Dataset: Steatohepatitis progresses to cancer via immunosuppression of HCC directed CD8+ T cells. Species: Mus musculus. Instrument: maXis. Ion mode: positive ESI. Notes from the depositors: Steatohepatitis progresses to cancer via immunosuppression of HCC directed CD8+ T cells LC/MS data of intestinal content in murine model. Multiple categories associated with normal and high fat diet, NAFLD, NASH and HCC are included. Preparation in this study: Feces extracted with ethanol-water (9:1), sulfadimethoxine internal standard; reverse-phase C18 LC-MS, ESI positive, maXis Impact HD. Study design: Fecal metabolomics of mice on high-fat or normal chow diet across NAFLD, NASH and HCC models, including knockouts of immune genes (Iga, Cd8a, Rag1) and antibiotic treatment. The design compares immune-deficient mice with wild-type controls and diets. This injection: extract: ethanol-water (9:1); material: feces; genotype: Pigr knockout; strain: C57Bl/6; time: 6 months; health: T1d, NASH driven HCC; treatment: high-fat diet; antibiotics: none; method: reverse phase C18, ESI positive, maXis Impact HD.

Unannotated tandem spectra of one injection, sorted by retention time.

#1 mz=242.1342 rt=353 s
242.136 999
239.177 32
233.128 563
224.129 328
215.116 94
197.112 37
187.084 35
179.084 33
177.085 51
172.086 58
170.077 58
169.070 33
143.084 37
81.072 94

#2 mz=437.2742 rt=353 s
435.271 275
427.193 320
409.188 570
408.177 178
407.170 222
391.736 198
374.269 166
356.266 522
355.265 999
331.122 174
217.128 162
213.164 190
101.065 178
81.072 190

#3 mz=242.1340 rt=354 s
242.134 837
233.128 879
232.119 64
224.126 999
215.120 324
197.103 66
183.087 79
161.067 66
157.050 77
148.067 71
145.025 73
144.067 64
121.102 85
79.053 64

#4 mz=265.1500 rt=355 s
260.143 44
254.142 59
251.142 157
245.145 50
244.132 56
243.138 91
242.135 999
234.129 91
233.130 603
224.125 436
215.118 92
206.116 73
176.080 46
81.075 48

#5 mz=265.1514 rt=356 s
254.143 145
251.143 195
242.134 999
233.129 607
225.131 60
224.125 656
215.943 49
215.119 86
214.975 49
206.109 90
197.100 48
170.077 86
145.144 60
131.089 93

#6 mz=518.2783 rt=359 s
496.264 94
495.264 789
490.278 64
485.277 72
478.275 57
468.266 248
467.268 999
450.263 99
449.258 483
432.249 239
431.249 500
414.236 93
413.234 507
395.227 234

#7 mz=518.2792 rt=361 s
516.371 123
515.311 96
499.309 105
495.261 823
469.279 106
468.259 186
467.271 999
450.262 110
449.256 634
432.253 186
431.239 298
414.236 148
413.233 436
395.227 131

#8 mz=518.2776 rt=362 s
515.369 228
515.301 151
496.270 158
495.264 608
468.271 454
467.267 864
450.260 175
449.254 619
432.250 338
431.244 999
414.236 186
413.237 440
395.221 193
180.112 133

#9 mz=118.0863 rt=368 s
118.086 999
88.982 124

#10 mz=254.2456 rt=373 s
254.243 999
245.147 178
242.134 155
237.243 183
230.091 122
224.233 174
214.122 136
195.948 136
181.089 113
178.153 131
173.064 160
133.099 127
131.084 131
116.003 131

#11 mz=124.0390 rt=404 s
124.039 999
114.969 46

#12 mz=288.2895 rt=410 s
288.286 999
282.159 62
270.311 62
270.277 393
270.240 62
258.134 87
253.270 81
240.272 125
240.247 54
205.084 54
176.076 54
170.065 71
160.114 71
109.099 93

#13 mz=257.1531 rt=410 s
255.137 67
246.145 212
243.144 288
237.144 192
234.136 999
225.131 631
220.900 73
216.128 150
189.078 65
185.095 73
179.079 69
164.079 65
107.086 128
93.069 75

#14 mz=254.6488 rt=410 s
243.147 161
237.124 156
234.140 538
225.131 999
216.127 205
186.098 115
177.085 235
171.090 101
155.070 156
141.051 104
140.061 139
107.084 213
95.088 136
83.083 106

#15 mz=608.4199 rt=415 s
608.421 999
599.915 81
599.414 111
467.266 184
450.261 93
449.258 569
432.250 100
431.245 370
421.274 55
414.240 95
413.234 225
395.226 76
358.279 258
357.277 768

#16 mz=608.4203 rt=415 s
608.421 999
599.918 89
599.415 78
467.268 121
450.262 94
449.256 265
432.249 70
431.247 180
414.238 44
413.234 153
412.269 53
395.228 57
358.281 147
357.277 478

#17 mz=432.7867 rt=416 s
431.246 660
422.281 111
421.778 343
421.277 885
413.234 642
412.778 406
412.273 966
403.770 146
403.268 340
395.223 212
394.261 107
358.282 308
357.279 999
215.177 113

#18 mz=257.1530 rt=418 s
255.152 144
246.145 682
243.142 224
237.142 206
235.135 71
234.136 999
225.132 575
216.126 98
197.101 66
184.092 64
177.084 92
170.076 59
109.100 57
107.087 93

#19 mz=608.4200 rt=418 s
608.421 999
599.920 120
599.415 139
467.268 304
450.260 160
449.256 537
432.252 140
431.246 396
414.241 105
413.234 313
395.225 118
358.284 278
357.277 885
149.131 68

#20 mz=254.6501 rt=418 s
246.148 162
243.141 392
234.137 837
225.133 999
206.107 165
197.098 122
184.094 159
170.078 176
161.082 125
157.069 219
137.052 153
107.084 142
105.071 162
93.074 122

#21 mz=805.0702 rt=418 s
609.424 103
608.922 279
608.420 330
467.266 45
449.255 83
434.296 41
433.291 170
431.247 51
416.283 263
415.281 999
413.266 78
410.327 83
358.282 80
357.278 396

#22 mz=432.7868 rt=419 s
431.246 622
422.282 147
421.782 490
421.278 939
413.271 111
413.235 466
412.778 574
412.272 999
403.770 150
403.268 388
395.225 132
394.263 216
358.281 195
357.278 968

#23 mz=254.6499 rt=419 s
246.146 256
243.140 199
239.058 88
234.134 630
225.134 999
216.125 216
198.108 128
197.103 118
196.098 101
184.094 115
178.094 189
177.084 118
95.088 88
81.074 84

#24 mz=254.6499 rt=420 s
246.140 259
243.142 186
238.139 75
237.146 96
234.136 999
233.131 138
225.133 557
216.124 197
212.123 75
197.104 138
178.093 296
170.080 98
119.085 101
93.070 172

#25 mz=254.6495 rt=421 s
248.110 67
246.147 209
245.853 63
237.143 183
234.136 999
233.131 130
225.133 456
184.091 120
181.056 75
170.083 82
164.080 61
153.069 73
93.071 135
81.074 81

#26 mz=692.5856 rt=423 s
358.281 36
357.278 146
301.292 176
300.289 679
283.281 194
282.279 999
264.266 34
252.268 50

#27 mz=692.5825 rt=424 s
358.280 44
357.278 129
301.292 159
300.288 784
299.198 37
283.282 188
282.278 999
264.266 50
252.267 97

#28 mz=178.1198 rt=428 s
178.121 999
140.080 122
125.960 47
119.048 170
114.969 95

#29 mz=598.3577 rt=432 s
595.407 71
581.282 73
539.265 87
401.789 63
372.265 64
334.221 61
293.246 76
232.088 66
173.133 68
165.078 85
163.112 131
162.111 999
161.127 88
152.061 64

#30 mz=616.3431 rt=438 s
613.355 116
599.348 105
598.338 187
432.186 73
317.055 82
313.273 103
303.320 92
303.295 84
302.307 90
287.069 79
286.066 999
243.030 240
225.015 77
187.120 73

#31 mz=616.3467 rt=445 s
616.353 999
614.380 132
598.348 180
580.334 135
534.329 118
532.316 212
516.846 128
447.698 118
313.272 853
294.068 135
286.068 555
268.050 125
243.026 166
188.091 281

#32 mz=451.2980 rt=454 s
451.304 85
436.280 177
393.242 84
314.279 89
313.274 999
282.277 54
216.066 41
179.048 216
162.022 85
109.101 54

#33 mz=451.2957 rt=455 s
449.192 34
436.283 204
393.239 58
314.275 155
313.272 999
282.277 110
216.062 39
179.046 65

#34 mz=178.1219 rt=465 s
178.121 999
161.079 82
147.031 91
132.005 82
119.052 140
97.990 69

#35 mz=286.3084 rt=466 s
286.307 999
279.167 129
277.151 328
268.302 400
268.276 150
265.110 121
264.130 158
244.112 105
228.979 150
191.043 97
186.101 125
163.110 109
104.107 121
83.090 105

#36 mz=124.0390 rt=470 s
124.086 409
124.040 999
123.092 29
123.053 103

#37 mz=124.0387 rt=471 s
124.040 999
113.964 78

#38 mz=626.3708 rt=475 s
626.367 999
624.446 205
623.288 102
608.357 139
535.313 168
534.310 112
327.283 123
294.244 100
292.301 178
287.069 134
286.070 653
162.113 467
155.008 105
103.040 105

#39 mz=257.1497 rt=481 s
257.150 999
254.159 67
235.080 74
205.027 85
200.887 85
183.112 81
154.946 131
144.095 85
98.107 99

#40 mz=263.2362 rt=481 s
245.228 999
229.071 531
219.215 574
216.136 744
204.115 531
193.159 553
175.151 553
160.034 531
131.001 680
127.069 999
123.117 616
121.103 595
81.070 659
81.023 510

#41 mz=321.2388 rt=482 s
321.235 999
302.175 68
281.246 76
264.199 97
263.233 71
243.131 79
183.167 66
174.038 79
163.121 60
149.057 92
125.129 71
121.084 63
113.037 84
95.083 97

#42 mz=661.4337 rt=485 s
661.437 206
389.191 96
339.291 77
230.159 152
229.154 999

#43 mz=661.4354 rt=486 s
661.435 310
389.182 104
258.088 30
230.157 162
229.154 999
183.151 36
84.091 33

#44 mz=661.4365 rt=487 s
661.432 257
339.286 173
230.156 118
229.153 999
81.072 44

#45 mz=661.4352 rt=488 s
661.436 269
530.299 31
480.239 31
402.881 32
390.185 43
389.181 36
339.289 160
271.938 34
231.160 36
230.157 118
229.153 999
175.088 32
149.130 42
95.096 34

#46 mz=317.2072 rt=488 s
317.208 999
315.230 61
298.820 63
288.159 111
286.174 56
278.220 66
269.193 66
240.099 58
219.887 61
184.112 71
179.031 111
151.006 78
119.024 61
113.099 99

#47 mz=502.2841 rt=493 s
500.347 118
499.367 68
499.337 99
480.274 96
479.268 358
453.270 72
452.283 346
451.271 999
434.261 136
433.261 721
416.263 69
415.247 168
397.237 104
109.103 68

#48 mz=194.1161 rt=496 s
194.115 999
181.985 48
181.856 76
181.182 80
176.075 112
148.963 88
147.027 100
135.113 104
135.042 543
124.993 124
120.078 104

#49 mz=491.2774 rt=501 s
491.276 999
489.371 136
489.315 216
488.379 298
431.154 117
429.344 136
391.225 111
329.252 105
242.251 120
215.145 111
195.001 162
193.122 130
191.048 181
176.989 168

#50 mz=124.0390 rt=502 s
124.038 999
113.963 22
80.051 53
76.112 55

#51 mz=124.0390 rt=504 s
124.039 999
80.050 62

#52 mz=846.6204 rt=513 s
548.358 53
547.356 271
546.353 999
488.282 70
487.280 328
341.302 39
146.981 32
104.107 96

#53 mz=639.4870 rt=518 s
639.485 976
379.236 34
376.244 85
375.240 464
358.234 137
357.230 999
355.178 34
341.211 31
340.221 151
339.220 997
322.216 43
321.210 186

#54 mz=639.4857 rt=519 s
639.486 999
637.475 26
376.245 69
375.239 375
358.235 167
357.231 638
340.220 125
339.219 604
322.208 25
321.211 118

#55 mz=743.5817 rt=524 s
461.320 121
445.312 72
444.317 206
443.312 999
443.218 37
357.232 42
324.260 58
323.254 259
321.239 77

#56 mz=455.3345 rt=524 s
455.333 999
453.301 87
452.361 75
437.299 41
357.224 85
339.224 102
328.198 47
316.194 59
304.684 90
191.061 41
121.101 59
119.089 42
115.037 52
109.104 40

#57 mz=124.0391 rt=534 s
124.086 509
124.039 999
124.019 66
123.093 104
123.052 120

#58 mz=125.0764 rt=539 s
116.975 999
83.059 702

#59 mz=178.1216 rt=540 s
178.120 999
134.098 134
130.999 96
125.960 88
116.051 125
109.063 121

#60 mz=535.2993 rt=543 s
535.302 999
533.374 187
532.337 64
517.378 74
517.236 49
443.252 64
342.301 60
341.306 228
259.176 62
195.001 162
184.075 88
176.992 118
145.100 44
135.120 77

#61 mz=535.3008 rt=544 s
535.302 999
533.379 127
533.331 69
533.276 43
532.373 59
521.384 51
475.250 43
443.248 41
383.109 52
341.300 99
315.188 52
195.000 271
184.071 99
176.989 78

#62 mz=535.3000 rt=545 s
535.299 999
533.382 86
532.412 58
532.364 83
532.337 95
493.153 55
443.250 81
382.251 53
359.317 52
341.305 193
269.038 107
195.003 230
184.076 140
176.991 91

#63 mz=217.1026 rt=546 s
217.102 999
206.127 493
205.800 84
205.129 255
200.123 155
195.016 100
161.025 142
160.034 142
151.938 150
139.844 138
133.100 79
131.001 59
116.060 150
91.056 134

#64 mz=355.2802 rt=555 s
355.280 999
353.701 95
337.273 85
333.731 107
323.210 73
312.252 73
302.129 95
264.236 88
263.235 103
245.220 112
185.135 83
182.162 76
164.160 90
133.095 73

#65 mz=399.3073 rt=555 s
399.309 999
397.310 153
333.733 79
328.054 71
296.198 69
277.208 76
270.165 66
262.071 97
223.115 71
203.135 94
203.025 64
152.096 69
127.009 66
109.027 66

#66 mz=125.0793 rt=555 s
114.019 708
84.958 999
84.944 416

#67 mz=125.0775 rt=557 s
116.972 999
102.969 845
96.043 999

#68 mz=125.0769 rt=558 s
125.080 999
115.962 208
84.961 208
81.016 287
80.047 287

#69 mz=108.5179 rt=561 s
108.520 105
106.520 105
98.513 999
93.021 113
87.006 466
77.292 113

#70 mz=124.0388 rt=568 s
124.039 999
113.964 58

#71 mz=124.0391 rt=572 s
124.039 999
115.961 50

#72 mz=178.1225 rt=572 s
178.120 999
135.928 37
120.054 117
119.049 213
81.075 80

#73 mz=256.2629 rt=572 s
256.259 999
245.156 132
239.233 174
236.150 157
231.089 119
225.799 132
223.126 115
218.108 128
215.061 119
157.974 153
126.031 336
118.998 115
116.970 115
97.070 128

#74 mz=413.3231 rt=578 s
413.322 999
411.309 64
411.222 55
391.776 53
354.222 49
353.235 57
337.197 49
311.299 53
311.193 142
161.130 49
151.059 47
112.014 84
107.088 57
104.042 51

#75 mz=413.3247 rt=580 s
413.322 999
411.185 133
405.255 147
392.211 110
390.268 99
378.224 96
364.284 99
338.205 92
332.217 106
331.215 366
313.212 267
300.095 96
213.154 123
195.134 113

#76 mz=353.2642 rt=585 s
353.267 999
351.293 110
351.246 173
349.310 94
337.265 98
335.754 98
332.300 87
331.316 94
307.227 122
290.969 134
287.085 90
277.103 98
184.077 102
160.101 90

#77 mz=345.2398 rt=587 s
345.236 999
343.193 515
309.082 81
307.081 85
303.224 88
296.121 77
276.869 119
243.013 111
235.043 161
229.069 92
219.212 100
153.025 115
152.148 88
75.044 96

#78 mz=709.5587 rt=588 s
707.447 132
623.199 61
579.987 55
380.287 209
379.278 944
377.260 63
361.210 55
354.267 214
353.265 999
350.270 65
343.192 131
333.174 54
214.974 63
181.022 57

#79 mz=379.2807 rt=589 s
379.276 999
377.306 96
377.268 432
339.169 62
338.204 67
331.256 114
331.219 62
330.253 67
295.190 91
235.928 124
176.148 62
155.017 70
129.072 62
107.088 65

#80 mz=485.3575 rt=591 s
485.357 999
483.384 141
483.299 39
482.395 25
457.291 22
451.290 21
347.152 21
321.278 194
264.164 23
234.085 26
198.091 31
197.082 76
189.169 29
136.119 21

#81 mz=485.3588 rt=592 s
485.358 999
483.373 111
483.280 46
471.353 23
451.360 22
344.207 22
342.156 20
322.274 27
321.277 110
290.209 20
263.126 33
219.097 25
203.134 22
197.081 81

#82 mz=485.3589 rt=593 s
485.360 999
483.372 292
483.301 83
482.377 57
469.306 32
415.254 30
359.237 36
346.194 29
321.275 101
219.133 26
197.077 45
177.171 27
154.057 26
153.094 27

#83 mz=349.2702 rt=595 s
349.270 999
347.253 29
321.211 22
235.117 21
227.178 28
201.171 28
187.000 26
186.869 26
160.115 21
151.106 27
145.066 27
116.069 21
95.050 22
81.070 62

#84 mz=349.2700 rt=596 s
349.269 999
347.330 22
347.257 107
339.222 17
333.290 14
332.260 16
303.223 19
299.124 20
280.241 16
242.906 24
233.127 24
232.213 36
211.123 27
117.075 26

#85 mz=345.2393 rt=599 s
345.238 999
343.260 72
343.194 394
337.208 66
337.149 123
325.243 79
324.217 76
319.268 85
311.905 142
307.249 79
282.310 69
201.126 66
161.125 85
118.087 66

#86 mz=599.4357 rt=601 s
599.428 217
581.322 34
381.328 32
356.217 84
355.215 196
338.210 150
337.204 999
319.193 203
140.068 34

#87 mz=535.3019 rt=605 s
535.301 999
533.381 124
533.334 38
533.287 29
532.363 55
512.753 25
489.319 26
465.878 28
373.312 28
296.243 41
257.110 27
236.130 34
156.996 25
142.936 34

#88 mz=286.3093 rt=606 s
286.307 999
284.747 68
284.265 72
244.207 65
228.108 126
206.926 99
195.038 89
181.056 78
167.999 58
81.013 82

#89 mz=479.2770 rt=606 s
479.274 999
477.389 108
477.345 171
389.321 60
381.326 68
364.134 68
342.838 60
337.195 70
337.138 74
277.188 58
219.210 68
176.107 58
140.068 92
85.030 64

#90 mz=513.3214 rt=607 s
513.319 999
511.440 205
511.361 475
510.808 227
510.427 669
497.334 345
495.331 265
440.151 221
339.295 184
236.965 184
235.101 378
234.086 243
197.072 211
142.027 216

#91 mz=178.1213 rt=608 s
178.121 999
160.073 24
153.952 54
120.054 46
119.050 111
